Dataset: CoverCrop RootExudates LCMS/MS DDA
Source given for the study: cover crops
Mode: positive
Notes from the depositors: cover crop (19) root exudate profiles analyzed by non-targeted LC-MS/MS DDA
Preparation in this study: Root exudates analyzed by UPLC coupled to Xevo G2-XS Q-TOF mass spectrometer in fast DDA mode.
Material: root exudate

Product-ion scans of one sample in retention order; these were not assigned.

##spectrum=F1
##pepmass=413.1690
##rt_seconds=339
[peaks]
112.1111 (4)
114.0934 (6)
251.1194 (41)
251.1288 (100)
276.7326 (5)
313.1754 (4)
331.1768 (4)
331.1978 (5)
349.1980 (48)
350.1939 (5)
350.2076 (6)

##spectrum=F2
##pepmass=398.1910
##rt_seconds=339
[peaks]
84.0437 (12)
112.1118 (12)
114.0554 (13)
114.0891 (18)
114.1097 (24)
117.0668 (13)
159.0240 (12)
159.0367 (86)
160.0772 (19)
166.1351 (19)
174.0563 (100)
182.1259 (13)
194.7737 (15)
196.1682 (19)
203.1678 (20)
217.1682 (16)
218.0811 (16)
226.1696 (13)
233.0957 (13)
237.1229 (14)
267.1347 (12)
279.1999 (13)
299.1483 (29)
314.1601 (15)
317.1374 (16)
322.2401 (13)
337.0921 (13)
352.2410 (23)

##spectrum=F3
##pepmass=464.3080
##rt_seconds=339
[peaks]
100.1170 (32)
114.0903 (72)
114.0985 (51)
132.1060 (18)
136.0542 (24)
136.0612 (100)
136.0683 (23)
148.1258 (20)
155.1336 (38)
196.1702 (39)
205.1705 (40)
209.1683 (21)
210.1310 (18)
210.1508 (65)
210.1654 (21)
211.1328 (28)
213.1938 (52)
216.8435 (19)
228.1618 (63)
268.2168 (25)
276.7259 (22)
322.2474 (17)
326.2858 (58)
333.2685 (22)
333.7891 (22)
341.2401 (17)
435.3306 (17)
439.3684 (36)

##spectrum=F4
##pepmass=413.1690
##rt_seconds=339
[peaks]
180.0883 (5)
195.0960 (4)
251.1264 (100)
252.1315 (8)
349.1981 (38)
350.2014 (8)

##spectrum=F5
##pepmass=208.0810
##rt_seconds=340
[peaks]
84.9590 (7)
84.9647 (5)
152.0637 (11)
165.0710 (25)
166.0782 (7)
191.0735 (7)
192.0820 (23)
193.0887 (100)
194.0939 (14)
206.0944 (6)

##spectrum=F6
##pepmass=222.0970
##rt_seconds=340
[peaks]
165.0696 (7)
166.0769 (4)
206.0982 (18)
207.1039 (100)
208.1074 (11)
220.1138 (6)

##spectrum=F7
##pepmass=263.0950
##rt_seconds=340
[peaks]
82.0806 (53)
92.0622 (84)
99.0587 (36)
103.0565 (38)
115.0550 (39)
119.0374 (32)
119.0851 (40)
121.0639 (64)
121.0801 (34)
122.1057 (33)
123.0777 (37)
125.0170 (62)
133.1072 (33)
135.0911 (31)
136.0775 (33)
136.0862 (35)
157.0724 (54)
175.1034 (31)
185.1040 (81)
191.1683 (37)
205.0852 (100)
205.0946 (37)
217.9648 (40)
218.0719 (42)
235.1338 (43)
236.0493 (47)
246.2207 (35)
247.1377 (64)

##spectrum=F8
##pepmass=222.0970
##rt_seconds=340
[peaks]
165.0718 (8)
206.0960 (15)
207.1043 (100)
208.1075 (11)

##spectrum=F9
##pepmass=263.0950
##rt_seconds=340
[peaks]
105.0731 (25)
107.0472 (33)
120.0823 (23)
121.9878 (26)
123.0773 (32)
123.0844 (42)
125.0245 (31)
133.0906 (21)
135.0899 (33)
139.0371 (30)
141.0708 (39)
146.0397 (21)
159.1169 (25)
161.1350 (25)
182.1212 (35)
188.1549 (37)
190.1451 (36)
195.0926 (37)
204.1121 (51)
205.0842 (100)
205.0921 (62)
206.0898 (46)
214.0110 (37)
227.1428 (37)
236.1420 (30)
245.0759 (30)
247.1415 (28)
249.0839 (24)

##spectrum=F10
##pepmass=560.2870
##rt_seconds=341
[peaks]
560.3082 (100)
560.3794 (1)

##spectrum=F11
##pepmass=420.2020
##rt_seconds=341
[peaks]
114.0876 (8)
126.1107 (8)
127.0339 (7)
131.0880 (8)
147.1260 (12)
149.0270 (92)
151.0506 (13)
179.1814 (11)
189.0543 (65)
191.0680 (16)
207.0669 (55)
213.1121 (8)
229.0487 (8)
240.1035 (11)
243.0775 (7)
247.1019 (21)
259.0805 (9)
260.1106 (23)
273.1866 (7)
276.7340 (12)
277.0744 (100)
277.2460 (8)
290.1501 (12)
299.1297 (7)
335.1189 (12)
376.1161 (13)
403.2598 (11)
403.3555 (13)

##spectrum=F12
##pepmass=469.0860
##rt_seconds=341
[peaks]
149.0261 (6)
193.0505 (34)
215.1286 (7)
237.0764 (100)
238.0794 (6)

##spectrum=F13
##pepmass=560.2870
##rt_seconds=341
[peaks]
560.2332 (1)
560.3083 (100)
560.3753 (1)

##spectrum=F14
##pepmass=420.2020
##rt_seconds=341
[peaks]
107.0846 (15)
123.0872 (13)
127.0372 (14)
129.0606 (22)
133.0342 (17)
149.0187 (40)
149.0268 (71)
152.0876 (27)
164.0819 (20)
170.0737 (13)
175.1304 (20)
189.0503 (60)
189.0585 (64)
191.0692 (13)
207.0574 (25)
207.0675 (100)
210.1593 (17)
215.0799 (14)
247.0961 (20)
247.1065 (34)
255.1153 (18)
276.0916 (17)
277.0697 (61)
277.0855 (15)
291.1411 (20)
335.1108 (24)
362.2437 (14)
385.2115 (23)

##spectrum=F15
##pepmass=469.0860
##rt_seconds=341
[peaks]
149.0230 (5)
193.0502 (39)
215.1296 (4)
237.0764 (100)
238.0789 (5)

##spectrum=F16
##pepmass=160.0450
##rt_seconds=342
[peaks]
89.0389 (19)
89.0466 (6)
90.0468 (33)
101.0362 (5)
101.0434 (10)
102.0453 (18)
103.0520 (6)
117.0578 (100)
118.0605 (6)
128.0518 (19)
129.0575 (31)
144.0455 (8)
145.0487 (8)
145.0566 (17)

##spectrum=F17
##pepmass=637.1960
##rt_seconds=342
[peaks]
358.1028 (10)
475.1605 (100)
476.1636 (26)

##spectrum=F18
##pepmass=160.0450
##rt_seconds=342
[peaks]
89.0418 (11)
90.0462 (26)
101.0384 (11)
102.0409 (6)
102.0498 (11)
116.0461 (5)
117.0574 (100)
128.0498 (22)
129.0531 (23)
144.0463 (7)
145.0540 (18)

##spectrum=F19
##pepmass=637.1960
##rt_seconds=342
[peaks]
146.0611 (5)
358.1012 (11)
376.0351 (4)
475.1603 (100)
476.1609 (25)
476.1827 (11)

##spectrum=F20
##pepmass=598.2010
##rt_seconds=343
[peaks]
374.1266 (6)
405.1463 (100)
406.1526 (22)

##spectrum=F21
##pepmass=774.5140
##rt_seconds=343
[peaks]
160.0836 (1)
410.2213 (1)
448.1266 (1)
774.5210 (100)

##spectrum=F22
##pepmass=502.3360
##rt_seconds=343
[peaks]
109.0391 (14)
114.0929 (100)
133.1114 (15)
155.1303 (27)
164.1494 (23)
196.1706 (14)
210.1512 (39)
213.1975 (17)
220.1851 (14)
224.1319 (25)
228.1615 (45)
239.1240 (14)
268.2158 (33)
322.2549 (19)
324.7551 (31)
326.2875 (31)
330.2554 (17)
333.2661 (26)
340.2630 (14)
341.2440 (29)
343.1813 (18)
430.3608 (22)
435.3378 (19)
439.3641 (20)
444.3448 (14)
446.3534 (13)
453.3380 (23)
453.3653 (16)

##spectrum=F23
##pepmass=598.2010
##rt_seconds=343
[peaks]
374.1282 (5)
374.1410 (5)
405.1472 (100)
406.1485 (26)
436.1660 (12)
567.1987 (5)

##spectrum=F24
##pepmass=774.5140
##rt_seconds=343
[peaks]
423.2046 (1)
526.2751 (1)
549.1746 (1)
694.3972 (1)
774.5231 (100)

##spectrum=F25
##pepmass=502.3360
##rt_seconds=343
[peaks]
114.0899 (100)
114.0992 (30)
128.0683 (16)
148.1263 (17)
196.1674 (20)
196.1777 (17)
210.1488 (38)
211.1594 (18)
213.1956 (16)
213.2045 (20)
220.1910 (15)
226.1939 (19)
228.1594 (72)
268.2122 (36)
268.2420 (28)
276.7273 (32)
293.1560 (16)
309.2553 (17)
326.2788 (33)
336.2654 (16)
343.3004 (24)
381.2876 (21)
389.8074 (20)
436.3294 (19)
446.8615 (16)
447.2733 (15)
447.3557 (22)
460.8540 (19)

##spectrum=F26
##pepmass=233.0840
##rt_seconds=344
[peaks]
91.0585 (32)
110.9920 (29)
115.0611 (45)
119.0891 (50)
122.0682 (29)
127.9948 (31)
129.0714 (74)
131.0892 (29)
134.1031 (80)
136.0750 (50)
142.0775 (29)
150.0581 (56)
151.0469 (49)
151.1330 (31)
152.1058 (99)
173.1310 (45)
176.1356 (47)
178.0675 (47)
187.0565 (34)
190.1504 (31)
203.1285 (41)
204.0763 (100)
204.0847 (45)
204.1796 (31)
205.0805 (51)
205.0909 (70)
218.0914 (91)
219.1096 (61)

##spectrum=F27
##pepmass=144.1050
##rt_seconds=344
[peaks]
62.9826 (26)
77.0415 (31)
78.0478 (11)
89.0385 (67)
89.0460 (11)
90.0489 (37)
91.0520 (22)
91.0588 (10)
102.0918 (6)
103.0500 (5)
103.0569 (5)
104.0118 (5)
104.0431 (6)
105.0703 (5)
115.0522 (24)
115.0603 (5)
116.0481 (17)
116.0574 (32)
117.0591 (100)
127.0519 (5)
127.0585 (6)
128.0375 (5)
128.0590 (49)
128.0668 (9)
129.0559 (6)
129.0697 (7)
130.0780 (16)

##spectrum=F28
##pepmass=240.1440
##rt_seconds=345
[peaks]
170.0982 (8)
182.0973 (8)
184.1134 (6)
197.1236 (6)
210.1286 (100)
211.1335 (15)
224.1452 (23)
225.1530 (26)

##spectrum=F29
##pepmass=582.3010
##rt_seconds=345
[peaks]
288.1423 (100)

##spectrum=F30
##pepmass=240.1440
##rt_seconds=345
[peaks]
170.0955 (6)
182.1011 (6)
184.1132 (12)
196.1151 (19)
197.1185 (10)
210.1278 (100)
211.1284 (7)
211.1383 (10)
212.1434 (4)
224.1438 (29)
225.1507 (39)
226.1525 (6)

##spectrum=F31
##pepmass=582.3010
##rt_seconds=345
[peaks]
288.1467 (100)
552.3685 (49)

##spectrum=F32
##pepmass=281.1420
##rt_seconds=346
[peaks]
80.0517 (71)
91.0567 (58)
93.0681 (74)
95.0880 (69)
109.0525 (89)
113.0144 (48)
119.0729 (58)
121.0594 (57)
128.0512 (62)
138.0988 (46)
148.0764 (80)
172.1768 (75)
175.0848 (91)
195.1188 (52)
202.0592 (69)
205.1871 (75)
207.0788 (49)
208.1043 (45)
210.1280 (100)
222.1036 (80)
236.0676 (43)
238.0919 (74)
239.0577 (57)
245.1445 (63)
249.0699 (69)
252.0654 (43)
264.0988 (83)
266.0910 (58)

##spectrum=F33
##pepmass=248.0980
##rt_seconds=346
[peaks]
79.0517 (5)
79.0572 (8)
105.0326 (7)
121.0277 (9)
123.0458 (10)
149.0236 (100)
150.0315 (6)
166.0506 (41)

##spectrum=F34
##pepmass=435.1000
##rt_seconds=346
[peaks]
149.0237 (19)
171.0059 (10)
207.0658 (28)
229.0484 (100)
230.0520 (9)

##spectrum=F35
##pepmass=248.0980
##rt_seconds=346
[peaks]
77.0404 (4)
79.0547 (7)
105.0353 (9)
121.0297 (11)
123.0454 (6)
149.0238 (100)
150.0263 (6)
166.0498 (38)

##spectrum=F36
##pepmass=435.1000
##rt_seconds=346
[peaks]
149.0236 (19)
171.0062 (12)
207.0657 (28)
229.0485 (100)
230.0493 (6)

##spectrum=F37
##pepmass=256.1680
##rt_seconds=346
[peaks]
77.0418 (10)
83.0877 (17)
83.0939 (12)
91.0528 (20)
93.0670 (20)
93.0727 (22)
110.0947 (29)
110.1032 (26)
111.0802 (45)
111.0901 (25)
121.0698 (11)
128.1073 (13)
132.0892 (13)
138.0925 (100)
138.0998 (22)
139.0773 (14)
174.1277 (19)
183.0576 (9)
186.1313 (10)
211.0613 (17)
229.0869 (14)
229.0968 (17)
238.1604 (18)
241.0881 (11)
241.1774 (10)
241.1919 (11)

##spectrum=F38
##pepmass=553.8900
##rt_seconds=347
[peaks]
114.0924 (100)
115.0942 (13)
209.1667 (12)
210.1496 (16)
211.1654 (14)
228.1540 (15)
228.1631 (48)
266.2163 (22)
268.2135 (18)
300.2715 (14)
324.7572 (15)
341.2390 (18)
341.2546 (51)
353.2924 (18)
368.7919 (11)
369.8224 (13)
397.2917 (13)
409.3291 (12)
424.8398 (19)
425.3282 (21)
433.8459 (13)
454.3261 (13)
478.9879 (14)
481.3698 (26)
481.3873 (14)
481.8710 (26)
482.3702 (14)
488.8849 (13)

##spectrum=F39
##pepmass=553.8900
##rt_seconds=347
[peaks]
100.1114 (30)
114.0931 (100)
196.1711 (24)
210.1480 (54)
213.1951 (19)
227.1772 (28)
228.1610 (33)
245.1902 (18)
266.2145 (16)
268.2126 (38)
309.2606 (16)
341.2437 (58)
342.2471 (21)
368.7912 (25)
396.8008 (19)
396.8256 (18)
397.3087 (64)
415.8290 (21)
424.8335 (34)
425.3270 (23)
435.3217 (22)
472.3811 (18)
472.8689 (36)
481.3766 (17)
488.3682 (23)
544.9060 (17)
545.3997 (36)
549.4144 (21)

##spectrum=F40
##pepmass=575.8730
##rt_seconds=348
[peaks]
321.0084 (84)
519.2688 (100)
545.1801 (89)
559.1644 (87)
559.2492 (77)

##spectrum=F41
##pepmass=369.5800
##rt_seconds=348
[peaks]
77.0428 (6)
114.0922 (100)
117.1465 (6)
131.1161 (6)
137.0714 (6)
148.1186 (7)
166.1306 (9)
175.1537 (6)
176.0781 (6)
182.1537 (6)
196.1411 (8)
196.1656 (7)
196.1760 (8)
207.0688 (13)
227.1722 (7)
261.1014 (71)
261.1125 (19)
262.0985 (10)
262.1130 (8)
269.1197 (8)
270.0875 (7)
293.0972 (7)
306.1378 (6)
311.1327 (7)
323.2438 (6)
326.2849 (17)
339.1429 (13)
343.3077 (9)

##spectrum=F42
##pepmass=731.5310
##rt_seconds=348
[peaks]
244.0720 (1)
379.1885 (1)
510.1463 (1)
559.2573 (1)
585.1842 (1)
625.7372 (1)
710.0030 (1)
714.4600 (1)
723.5200 (1)
724.4371 (1)
731.5376 (100)

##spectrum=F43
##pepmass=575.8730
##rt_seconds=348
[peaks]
179.0663 (100)
268.2238 (47)
488.7140 (45)
519.8589 (56)
562.0510 (48)

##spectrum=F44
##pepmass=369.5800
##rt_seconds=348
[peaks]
73.0843 (13)
81.0742 (7)
83.0839 (7)
96.0867 (16)
100.1181 (12)
112.1094 (7)
114.0913 (100)
114.1010 (20)
120.0549 (16)
121.1008 (14)
123.0900 (10)
135.0856 (14)
148.1230 (11)
155.1357 (7)
166.1267 (6)
175.0513 (8)
196.1749 (26)
207.0629 (9)
209.1673 (12)
213.1951 (12)
223.0872 (7)
227.1754 (8)
230.2236 (8)
245.1967 (7)
261.1033 (77)
265.2375 (10)
288.1143 (7)
339.1344 (9)

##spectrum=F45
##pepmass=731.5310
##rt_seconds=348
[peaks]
291.1512 (1)
371.1298 (1)
383.1209 (1)
503.8107 (1)
510.3966 (1)
665.6279 (1)
723.5076 (1)
731.5383 (100)

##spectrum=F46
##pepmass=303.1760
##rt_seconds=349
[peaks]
121.0407 (10)
139.0502 (19)
149.0251 (12)
221.1286 (100)
222.1295 (6)

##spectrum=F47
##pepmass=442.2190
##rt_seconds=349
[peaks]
70.0603 (46)
70.0649 (67)
111.0468 (45)
112.0862 (82)
112.1157 (79)
114.0907 (95)
114.0988 (68)
121.0691 (47)
123.1264 (77)
130.0681 (93)
131.0892 (58)
159.1192 (61)
166.0836 (52)
218.1574 (57)
228.1643 (52)
238.1601 (55)
259.0120 (56)
272.0937 (65)
273.2012 (46)
294.1343 (68)
309.2562 (72)
338.7015 (51)
341.2463 (62)
362.1493 (61)
372.1804 (100)
396.2112 (47)
424.3018 (51)
432.7784 (45)

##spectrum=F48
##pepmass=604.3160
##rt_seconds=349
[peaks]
561.8675 (100)

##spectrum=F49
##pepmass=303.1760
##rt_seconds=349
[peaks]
121.0398 (9)
139.0504 (21)
149.0239 (5)
221.1286 (100)
222.1322 (11)

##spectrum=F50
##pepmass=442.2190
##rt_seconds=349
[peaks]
55.0589 (47)
70.0654 (34)
71.0743 (21)
112.0936 (41)
114.0898 (100)
146.0622 (22)
161.1347 (22)
162.0504 (21)
173.1040 (39)
180.0892 (60)
209.1721 (45)
213.1147 (27)
213.1310 (20)
224.1524 (18)
226.1268 (24)
227.1603 (25)
241.1268 (22)
247.2001 (20)
251.2096 (52)
285.1546 (19)
301.1136 (19)
309.0714 (18)
321.1017 (19)
341.2581 (25)
344.7573 (23)
394.1190 (23)
401.2155 (26)
439.3690 (27)

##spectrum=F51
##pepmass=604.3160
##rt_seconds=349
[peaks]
396.3205 (100)
417.7962 (96)
